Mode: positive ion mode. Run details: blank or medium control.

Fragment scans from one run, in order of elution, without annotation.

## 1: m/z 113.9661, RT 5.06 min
75.0081 (40), 89.9976 (32), 90.9484 (100), 90.9981 (42), 97.9878 (32), 100.0072 (83), 100.9352 (26), 111.0187 (37)

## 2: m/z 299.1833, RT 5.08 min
112.9917 (4), 187.0273 (8), 201.9890 (4), 203.0564 (5), 212.0115 (7), 227.0665 (6), 229.0729 (6), 250.9593 (6), 257.2504 (10), 271.0742 (5), 275.1250 (4), 279.0347 (6), 288.8592 (8), 299.1822 (100)

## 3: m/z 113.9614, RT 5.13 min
90.9461 (49), 96.9922 (6), 100.9437 (22), 113.9630 (100)

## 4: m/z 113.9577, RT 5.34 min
90.9478 (25), 96.0521 (5), 100.9419 (25), 108.9582 (4), 113.9617 (100)

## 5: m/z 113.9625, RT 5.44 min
89.9498 (4), 90.9469 (55), 100.9432 (12), 113.9620 (100)

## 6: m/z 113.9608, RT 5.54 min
90.9465 (54), 92.9509 (4), 100.9418 (10), 108.9556 (3), 113.9631 (100)

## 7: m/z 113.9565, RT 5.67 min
90.9428 (81), 99.9560 (17), 100.9422 (100), 106.9664 (16), 108.9575 (21)

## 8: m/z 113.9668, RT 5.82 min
90.9445 (100), 90.9989 (11), 100.9426 (28), 108.9584 (13)

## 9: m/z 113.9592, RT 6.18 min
83.9820 (7), 86.9729 (7), 90.9198 (5), 90.9461 (100), 91.9279 (7), 91.9486 (5), 100.9413 (37), 108.9538 (12)

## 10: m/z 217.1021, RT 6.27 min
133.9242 (8), 135.9173 (12), 174.8838 (12), 197.1322 (5), 217.1050 (100)

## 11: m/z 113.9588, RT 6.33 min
90.9230 (16), 90.9458 (100), 100.9417 (53)

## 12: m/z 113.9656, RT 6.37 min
90.9442 (100), 100.9421 (26), 105.9330 (10), 108.9563 (18)

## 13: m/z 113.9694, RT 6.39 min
90.9460 (100), 100.9414 (46), 108.9536 (13)

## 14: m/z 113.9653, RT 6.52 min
90.9456 (54), 100.9402 (15), 108.9564 (6), 111.0131 (9), 113.9616 (100)

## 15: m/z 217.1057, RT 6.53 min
130.9624 (7), 131.0039 (9), 133.9255 (19), 135.9250 (13), 151.9355 (5), 152.9262 (5), 174.9491 (7), 175.9289 (7), 190.1139 (8), 192.9650 (5), 217.1038 (100)

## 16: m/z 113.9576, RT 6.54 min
90.9458 (100), 100.9414 (95)

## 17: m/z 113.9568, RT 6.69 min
89.9343 (10), 90.9448 (100), 91.9450 (8), 100.9401 (48), 108.9573 (19)

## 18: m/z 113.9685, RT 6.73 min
90.9463 (100), 92.9411 (7), 100.9421 (52), 101.9405 (5), 108.9611 (15)

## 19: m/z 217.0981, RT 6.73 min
135.9274 (44), 139.0760 (69), 151.9343 (100), 152.9794 (72), 169.9495 (44), 171.0298 (87), 174.9441 (51), 193.9221 (41)

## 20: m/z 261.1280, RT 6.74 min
185.1267 (8), 202.7938 (8), 220.8583 (8), 225.1002 (11), 243.9952 (7), 261.1320 (100)

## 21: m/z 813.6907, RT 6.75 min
86.0963 (7), 125.0020 (7), 181.0837 (6), 184.0724 (100), 185.0733 (14), 198.9801 (6), 268.9753 (6), 297.2172 (7), 411.0563 (6), 477.9855 (6), 535.3361 (6), 643.9968 (8), 645.4650 (9), 810.5443 (6)

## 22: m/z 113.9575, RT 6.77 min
89.0023 (9), 90.9460 (100), 100.9412 (51), 108.9567 (5), 109.9622 (8)

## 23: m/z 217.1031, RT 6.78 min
113.9656 (5), 115.9637 (6), 133.9247 (13), 151.9397 (12), 177.1063 (4), 186.9682 (4), 192.9485 (6), 217.1040 (100)

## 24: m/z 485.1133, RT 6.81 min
169.0291 (4), 213.0514 (4), 226.0658 (6), 227.0261 (5), 229.8609 (6), 285.0310 (7), 301.0573 (5), 313.2840 (8), 356.0587 (4), 441.1940 (5), 456.0711 (5), 465.0406 (5), 483.3613 (7), 485.1111 (100)

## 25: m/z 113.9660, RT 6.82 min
74.9345 (9), 86.0543 (6), 90.9465 (40), 95.0498 (7), 100.9419 (18), 108.9535 (4), 113.9625 (100)

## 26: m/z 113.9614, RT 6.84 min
90.9462 (47), 91.1011 (2), 100.9418 (14), 113.9628 (100)

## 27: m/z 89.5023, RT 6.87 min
77.9978 (20), 78.9993 (4), 82.9936 (8), 86.0039 (7), 87.0022 (100)

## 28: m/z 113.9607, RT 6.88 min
90.9468 (57), 91.9466 (4), 100.9422 (31), 108.9506 (3), 113.9633 (100)

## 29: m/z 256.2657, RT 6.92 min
109.1010 (9), 114.9293 (7), 117.0042 (16), 141.9782 (5), 168.9938 (5), 173.9388 (8), 201.2008 (8), 222.8701 (8), 233.9823 (8), 256.2649 (100)

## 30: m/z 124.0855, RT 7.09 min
81.9371 (10), 89.9408 (8), 90.9446 (17), 99.9465 (26), 100.9387 (7), 113.9640 (6), 113.9770 (12), 114.9686 (7), 115.9401 (15), 116.9193 (8), 124.0846 (100)

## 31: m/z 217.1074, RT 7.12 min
133.9280 (17), 161.1037 (6), 174.9571 (7), 200.0773 (4), 217.1040 (100)

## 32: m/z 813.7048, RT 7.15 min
111.0855 (4), 115.0744 (4), 124.9997 (7), 180.9582 (3), 184.0723 (100), 185.0766 (7), 231.1558 (3), 380.7049 (4), 465.2503 (3), 511.7035 (4), 598.3030 (5), 650.1843 (4), 725.9993 (4), 810.5624 (4)

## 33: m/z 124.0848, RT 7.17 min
83.0626 (5), 90.9406 (5), 100.9408 (4), 113.9339 (7), 113.9479 (7), 113.9637 (7), 114.9290 (4), 115.9410 (5), 115.9638 (13), 124.0863 (100)

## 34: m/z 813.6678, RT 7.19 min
97.0987 (4), 104.1012 (8), 184.0728 (100), 185.0760 (4), 185.0960 (6), 275.2060 (4), 324.6589 (3), 369.3241 (3), 392.7699 (4), 422.2618 (4), 465.6595 (4), 556.7710 (4), 615.0479 (4), 809.9916 (4)

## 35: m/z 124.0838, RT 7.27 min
82.0600 (5), 83.0591 (6), 90.9449 (19), 99.9481 (5), 100.9489 (7), 113.9639 (15), 115.9621 (4), 116.9702 (6), 117.9737 (6), 124.0858 (100)

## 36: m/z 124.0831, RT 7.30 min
83.0587 (4), 89.9419 (3), 99.9460 (9), 100.9495 (5), 113.9489 (3), 113.9645 (11), 115.9422 (3), 115.9636 (3), 118.1391 (4), 124.0857 (100)

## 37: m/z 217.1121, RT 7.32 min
133.9261 (60), 151.9383 (100), 155.8788 (37), 175.0713 (58), 202.1053 (42)

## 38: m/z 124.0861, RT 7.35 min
90.9460 (11), 100.9500 (6), 109.0489 (6), 113.9605 (17), 115.9406 (5), 117.9441 (6), 124.0853 (100)

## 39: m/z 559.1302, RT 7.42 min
133.0882 (4), 216.0878 (3), 217.0624 (4), 223.0653 (5), 225.0600 (8), 246.0132 (4), 281.0749 (4), 285.0064 (3), 287.0113 (6), 371.0982 (10), 373.1038 (7), 374.0984 (4), 434.8080 (5), 559.1324 (100)

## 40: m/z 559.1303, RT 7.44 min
184.0893 (3), 223.0649 (4), 225.0631 (6), 226.0603 (2), 299.0782 (3), 357.0728 (6), 358.0715 (3), 372.1062 (3), 373.0983 (7), 374.1053 (4), 393.2889 (2), 545.3212 (3), 549.2636 (3), 559.1285 (100)

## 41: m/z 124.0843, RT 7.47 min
90.9467 (4), 99.9446 (5), 112.0143 (3), 113.0410 (4), 113.9634 (13), 114.9620 (7), 115.9299 (3), 115.9611 (4), 121.0222 (5), 124.0865 (100)

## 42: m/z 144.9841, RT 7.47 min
90.9459 (8), 121.9659 (100), 131.9632 (10)

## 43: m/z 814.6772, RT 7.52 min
124.9991 (4), 184.0738 (100), 185.0673 (3), 814.6881 (18)

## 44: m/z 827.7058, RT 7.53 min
104.1025 (6), 124.9960 (12), 154.9942 (7), 184.0712 (100), 196.8739 (6), 253.0958 (8), 413.3913 (6), 432.4996 (7), 551.2924 (7), 649.4086 (6), 788.4743 (7), 823.8576 (7), 825.5253 (13), 827.6999 (33)

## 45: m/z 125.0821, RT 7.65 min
83.0561 (38), 107.0588 (29), 115.9599 (59), 125.0812 (100)

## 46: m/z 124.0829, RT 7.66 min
83.0578 (11), 89.9396 (4), 97.0730 (4), 99.9508 (4), 113.9646 (4), 115.9608 (2), 124.0867 (100)

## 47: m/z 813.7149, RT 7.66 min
124.9972 (11), 184.0737 (100), 185.0762 (10), 185.0987 (5), 235.0625 (3), 293.2109 (3), 301.0722 (3), 634.4412 (3), 810.9962 (3)

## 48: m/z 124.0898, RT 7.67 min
99.9476 (6), 100.9416 (4), 102.9542 (5), 113.9648 (7), 114.9659 (4), 115.9658 (3), 117.9610 (3), 124.0864 (100)

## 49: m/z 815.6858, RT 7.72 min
184.0732 (100), 185.0786 (7), 813.6828 (33), 815.6959 (9)

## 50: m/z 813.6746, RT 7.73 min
99.0412 (3), 166.0581 (4), 184.0727 (100), 185.0778 (10), 233.2120 (3), 344.9937 (4), 407.0337 (4), 633.3953 (3), 757.1345 (4), 810.5942 (3), 811.5269 (4), 811.6038 (5), 813.6821 (32)

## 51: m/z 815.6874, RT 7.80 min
125.0008 (9), 184.0737 (100), 185.0750 (11), 813.6829 (45)

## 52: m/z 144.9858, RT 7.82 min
121.9663 (100), 122.9722 (9), 131.9561 (27)

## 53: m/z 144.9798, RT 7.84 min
121.9646 (100), 130.0798 (7), 131.9594 (31), 133.9630 (4), 144.9813 (16)

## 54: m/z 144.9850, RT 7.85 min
121.9658 (100), 122.9635 (3), 123.9518 (4), 131.9606 (46), 133.9746 (4), 144.9829 (32)

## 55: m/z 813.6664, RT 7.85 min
184.0726 (100), 283.2819 (4)

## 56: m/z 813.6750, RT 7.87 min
104.1052 (4), 124.9979 (4), 156.1179 (4), 184.0733 (100), 185.0759 (13), 197.1136 (4), 224.1041 (4), 225.1055 (4), 365.2218 (4), 492.2607 (4), 722.3972 (4), 795.6596 (4), 810.6367 (4), 813.6849 (18)

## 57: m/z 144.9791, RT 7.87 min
121.9651 (100), 123.9639 (5), 131.9627 (33), 133.9607 (3), 144.9809 (43)

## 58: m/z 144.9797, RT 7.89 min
115.9597 (7), 118.9500 (7), 121.9654 (100), 123.9586 (10), 131.9606 (54), 133.9577 (8), 134.9597 (5), 144.9794 (36)

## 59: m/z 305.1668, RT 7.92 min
129.9863 (38), 167.9962 (48), 170.9956 (62), 188.0688 (76), 200.8591 (64), 263.8130 (40), 276.8839 (69), 303.1521 (100), 303.1976 (62)

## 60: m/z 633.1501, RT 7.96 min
208.0310 (4), 223.0653 (7), 224.0696 (4), 285.0109 (4), 287.0055 (5), 299.0596 (6), 361.0231 (5), 371.0982 (10), 372.1062 (9), 373.1008 (18), 374.1031 (7), 446.1132 (4), 631.4350 (4), 633.1506 (100)

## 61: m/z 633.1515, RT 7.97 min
223.0616 (10), 224.0696 (6), 225.0626 (7), 286.0136 (4), 300.0833 (4), 301.0620 (4), 357.0708 (8), 371.0959 (16), 372.1051 (7), 373.0929 (13), 447.1099 (4), 622.0176 (4), 630.3420 (4), 633.1503 (100)

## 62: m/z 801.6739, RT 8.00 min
89.0609 (7), 113.9316 (8), 124.9995 (9), 133.0946 (9), 184.0724 (100), 185.0659 (9), 277.7839 (7), 281.1659 (7), 437.3008 (7), 529.4572 (7), 663.2100 (7), 787.5209 (7), 798.3004 (8), 800.0283 (8)

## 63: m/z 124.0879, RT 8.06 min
83.0614 (3), 84.0436 (3), 115.9635 (3), 124.0853 (100)

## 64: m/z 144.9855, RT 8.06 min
121.9649 (100), 122.0072 (4), 131.9601 (62), 144.9819 (42)

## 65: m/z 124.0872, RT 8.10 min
99.9473 (3), 124.0855 (100)

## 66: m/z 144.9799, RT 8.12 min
121.9644 (100), 123.9677 (13), 131.9612 (55), 132.9642 (11), 133.9621 (5), 144.9804 (77)

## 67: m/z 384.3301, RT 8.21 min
97.0659 (9), 97.1007 (6), 169.0850 (12), 177.1640 (7), 184.0746 (8), 195.0660 (8), 197.1027 (8), 223.0909 (6), 242.9828 (6), 258.8099 (7), 323.1184 (10), 338.3448 (15), 382.4231 (9), 384.3313 (100)

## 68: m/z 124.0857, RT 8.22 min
83.0588 (4), 84.0406 (3), 92.9481 (1), 115.9372 (2), 115.9584 (1), 124.0866 (100)

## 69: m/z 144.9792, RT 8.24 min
121.9655 (100), 123.9609 (5), 131.9612 (41), 132.9572 (4), 144.9813 (27)

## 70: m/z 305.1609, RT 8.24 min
80.9445 (5), 82.9468 (7), 162.9045 (5), 169.1435 (16), 195.1023 (8), 211.1018 (10), 250.2129 (8), 305.1568 (100)

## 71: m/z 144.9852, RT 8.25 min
121.9648 (100), 122.9665 (4), 131.9605 (32), 144.9819 (36)

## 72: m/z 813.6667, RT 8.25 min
86.0951 (8), 125.0026 (5), 166.0558 (3), 178.9657 (4), 184.0735 (100), 185.0739 (9), 213.1121 (3), 235.1200 (4), 243.1587 (3), 293.1448 (4), 775.9182 (3), 810.6417 (3), 811.6843 (4)

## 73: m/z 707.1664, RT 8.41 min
99.0749 (6), 163.0944 (6), 197.0938 (6), 223.0579 (10), 356.0761 (6), 357.0702 (9), 359.0305 (8), 365.7704 (7), 371.0977 (9), 373.1167 (7), 447.1208 (10), 704.4998 (6), 705.6180 (9), 707.1681 (100)

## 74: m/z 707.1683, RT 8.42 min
149.0425 (4), 207.0348 (4), 223.0627 (6), 225.0619 (7), 301.0557 (3), 355.0721 (4), 356.0729 (4), 357.0714 (6), 371.0951 (5), 373.0928 (4), 374.1110 (3), 431.1013 (3), 447.1179 (6), 707.1668 (100)

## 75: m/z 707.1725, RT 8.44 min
121.0820 (5), 203.1472 (7), 223.0605 (8), 225.0488 (11), 268.9773 (6), 286.0231 (6), 299.0352 (5), 300.0614 (7), 355.0679 (5), 373.0979 (16), 471.2401 (5), 626.8358 (5), 687.4105 (6), 707.1741 (100)

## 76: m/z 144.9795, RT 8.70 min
121.9647 (100), 131.9608 (31), 144.9822 (27)

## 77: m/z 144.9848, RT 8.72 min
121.9646 (100), 123.9655 (9), 131.9607 (38), 133.9568 (8), 144.9822 (35)

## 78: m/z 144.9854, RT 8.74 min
121.9646 (100), 123.9621 (4), 131.9609 (42), 144.9826 (35)

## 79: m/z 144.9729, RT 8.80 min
121.9646 (100), 123.9618 (7), 131.9605 (51)

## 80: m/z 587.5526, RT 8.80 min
186.9581 (8), 251.8234 (9), 264.1308 (7), 283.1617 (8), 309.9598 (12), 347.1958 (7), 456.9704 (7), 475.9743 (12), 550.1783 (8), 558.0161 (22), 585.0418 (10), 585.2426 (8), 586.0500 (47), 587.5505 (100)

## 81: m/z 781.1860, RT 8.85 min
137.1014 (9), 247.8344 (11), 281.0522 (11), 330.0741 (10), 355.0643 (9), 356.0675 (22), 372.1007 (18), 373.1036 (17), 374.1116 (9), 431.0956 (9), 447.1186 (16), 504.1088 (11), 777.4835 (9), 781.1898 (100)

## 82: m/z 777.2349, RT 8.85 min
223.0635 (31), 225.0421 (17), 267.0095 (17), 268.9977 (12), 297.0846 (28), 299.0607 (22), 355.0688 (48), 359.0267 (39), 371.1012 (100), 372.1000 (24), 373.1000 (14), 429.0867 (15), 445.1222 (20), 503.1077 (20)

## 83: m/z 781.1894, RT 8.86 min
175.1305 (8), 199.0861 (6), 297.0757 (6), 299.0778 (6), 356.0613 (6), 357.0746 (6), 371.1031 (19), 373.1037 (8), 430.0980 (6), 445.1239 (11), 446.1321 (6), 696.5145 (9), 777.2818 (6), 781.1891 (100)

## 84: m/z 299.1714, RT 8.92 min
89.0578 (33), 133.0859 (25), 165.0900 (32), 233.8999 (25), 241.0955 (25), 253.1730 (29), 283.1743 (100), 297.1534 (57), 297.1780 (51)

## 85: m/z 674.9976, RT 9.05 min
117.0927 (11), 151.0375 (14), 164.9250 (10), 193.0831 (12), 307.0672 (10), 323.0053 (9), 342.7692 (12), 343.1446 (9), 614.0347 (9), 671.9833 (11), 672.4573 (9), 672.5193 (9), 673.4540 (9), 674.9911 (100)

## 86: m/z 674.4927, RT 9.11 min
148.0695 (10), 198.0884 (10), 221.0784 (8), 266.2888 (8), 343.8946 (7), 381.1219 (7), 503.0825 (8), 519.6716 (7), 618.1337 (11), 632.3640 (8), 651.0518 (12), 671.9867 (8), 672.7904 (10), 674.4922 (100)

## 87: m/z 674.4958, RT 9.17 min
80.9414 (7), 139.1494 (7), 195.0032 (9), 214.1468 (8), 231.0637 (13), 302.8008 (8), 326.3025 (10), 392.3123 (7), 535.2374 (8), 573.4492 (7), 663.5208 (7), 671.4499 (7), 672.4241 (7), 674.4968 (100)

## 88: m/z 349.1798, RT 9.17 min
98.9841 (7), 101.0688 (6), 113.0584 (6), 132.0735 (7), 179.1423 (6), 207.1398 (10), 270.0903 (10), 278.9238 (5), 315.0711 (6), 347.1968 (6), 347.2592 (5), 349.1832 (100)

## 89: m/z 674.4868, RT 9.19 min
109.0885 (80), 147.9006 (63), 165.0634 (60), 203.0567 (60), 243.9333 (100), 265.2876 (91), 277.1207 (91), 277.2206 (63), 292.1635 (66), 344.9935 (71), 373.9969 (63), 449.3207 (63), 626.3599 (74), 671.3863 (63)

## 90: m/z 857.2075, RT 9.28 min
207.0337 (10), 253.8392 (12), 265.1293 (10), 267.1265 (9), 284.8161 (10), 291.2155 (15), 374.0981 (9), 728.5049 (10), 770.9996 (11), 784.5409 (10), 840.6656 (13), 854.6169 (11), 855.2093 (100), 857.2064 (84)

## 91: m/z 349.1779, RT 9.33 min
123.0429 (50), 126.1322 (68), 132.9875 (62), 153.0190 (62), 155.0705 (50), 204.8609 (59), 221.1157 (100), 289.0031 (71), 295.0124 (94), 347.1809 (100), 347.2536 (65)
